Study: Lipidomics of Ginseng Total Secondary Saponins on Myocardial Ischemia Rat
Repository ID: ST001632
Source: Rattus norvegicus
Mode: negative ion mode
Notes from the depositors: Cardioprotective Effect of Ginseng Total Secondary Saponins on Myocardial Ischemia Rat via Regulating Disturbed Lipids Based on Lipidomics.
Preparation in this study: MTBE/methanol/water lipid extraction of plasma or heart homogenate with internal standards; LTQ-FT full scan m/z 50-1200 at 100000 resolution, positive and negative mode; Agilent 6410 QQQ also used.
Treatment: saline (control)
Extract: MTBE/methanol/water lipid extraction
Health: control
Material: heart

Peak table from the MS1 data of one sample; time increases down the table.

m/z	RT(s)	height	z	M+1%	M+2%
1042.562	472	1.3e4	1	54	-
515.238	472	9.0e3	-	-	-
992.597	472	5.9e3	-	-	-
977.512	472	5.7e3	-	-	-
953.512	472	4.1e3	-	-	-
1016.597	473	1.3e4	1	49	-
1040.598	473	7.9e3	-	-	-
1028.620	473	6.2e3	-	-	-
1052.619	474	7.2e3	-	-	-
666.340	475	7.4e3	-	-	-
958.537	475	5.0e3	-	-	-
546.364	475	4.4e3	-	-	-
1068.578	476	3.8e3	-	-	-
522.283	477	1.4e4	-	-	-
966.660	477	6.9e3	-	-	-
510.273	477	2.5e3	-	-	-
452.272	478	7.4e3	-	-	-
535.284	478	6.3e3	-	-	-
1005.548	478	1.8e3	-	-	-
1058.569	479	1.1e4	-	-	-
1041.564	480	1.0e4	-	-	-
1054.634	480	7.7e3	1	53	-
526.282	480	5.9e3	-	-	-
647.319	480	4.6e3	-	-	-
742.497	480	3.6e3	-	-	-
1060.576	480	2.6e3	-	-	-
1007.561	481	1.0e4	1	58	-
1089.613	481	4.9e3	-	-	-
1036.553	481	3.3e3	-	-	-
502.309	481	3.2e3	-	-	-
995.610	482	9.1e3	-	-	-
1109.678	482	4.9e3	-	-	-
1085.678	483	7.2e3	1	66	-
584.319	483	3.7e3	-	-	-
624.291	483	3.1e3	-	-	-
723.501	484	1.5e4	1	33	-
480.309	484	1.5e4	-	-	-
557.320	484	8.1e3	-	-	-
676.304	484	8.0e3	-	-	-
565.254	484	6.4e3	1	34	-
1018.614	485	1.2e4	1	41	-
1129.665	485	1.2e4	-	-	-
837.589	485	5.6e3	-	-	-
997.625	486	1.2e4	1	43	-
1015.596	486	1.1e4	1	59	-
541.322	486	4.2e3	-	-	-
918.583	486	3.3e3	-	-	-
566.067	486	1.8e3	3	133	-
642.340	487	9.6e3	-	-	-
1024.642	487	4.2e3	-	-	-
666.058	487	4.1e3	-	-	-
1041.612	488	1.5e4	1	66	-
862.521	488	1.2e4	-	-	-
955.578	488	1.0e4	-	-	-
927.544	489	1.4e4	1	39	-
1036.588	489	1.3e4	-	-	-
556.316	489	5.0e3	-	-	-
919.530	490	9.3e3	-	-	-
1098.623	490	9.0e3	-	-	-
509.791	491	4.9e3	-	-	-
953.559	492	9.1e3	-	-	-
1010.570	493	1.0e4	-	-	-
955.526	493	8.7e3	-	-	-
918.583	493	7.3e3	-	-	-
967.660	493	3.0e3	-	-	-
1102.759	494	9.1e3	1	59	-
833.494	494	4.6e3	-	-	-
869.492	495	1.3e4	-	-	-
897.525	495	9.1e3	-	-	-
552.309	495	8.9e3	-	-	-
423.755	495	7.4e3	-	-	-
926.553	495	6.7e3	-	-	-
992.520	495	3.1e3	-	-	-
451.276	496	7.8e3	-	-	-
981.595	496	7.8e3	-	-	-
478.796	496	7.0e3	-	-	-
473.267	497	6.4e3	-	-	-
480.300	497	6.0e3	-	-	-
500.322	497	2.8e3	-	-	-
994.614	498	1.3e4	1	58	-
1048.646	498	7.3e3	-	-	-
870.495	498	4.9e3	-	-	-
472.299	498	3.6e3	-	-	-
1012.585	499	1.4e4	1	46	-
1068.631	499	6.8e3	-	-	-
684.348	499	3.3e3	-	-	-
640.360	499	2.8e3	-	-	-
583.335	500	5.4e3	-	-	-
1137.710	500	5.4e3	-	-	-
702.320	501	7.9e3	-	-	-
1155.681	501	5.3e3	-	-	-
1018.614	501	5.3e3	1	62	-
921.526	501	4.5e3	-	-	-
610.335	501	3.4e3	-	-	-
1117.644	502	4.6e3	-	-	-
452.278	502	2.4e3	-	-	-
1067.628	503	9.9e3	-	-	-
828.553	503	9.4e3	-	-	-
546.272	503	3.0e3	-	-	-
528.288	503	2.7e3	-	-	-
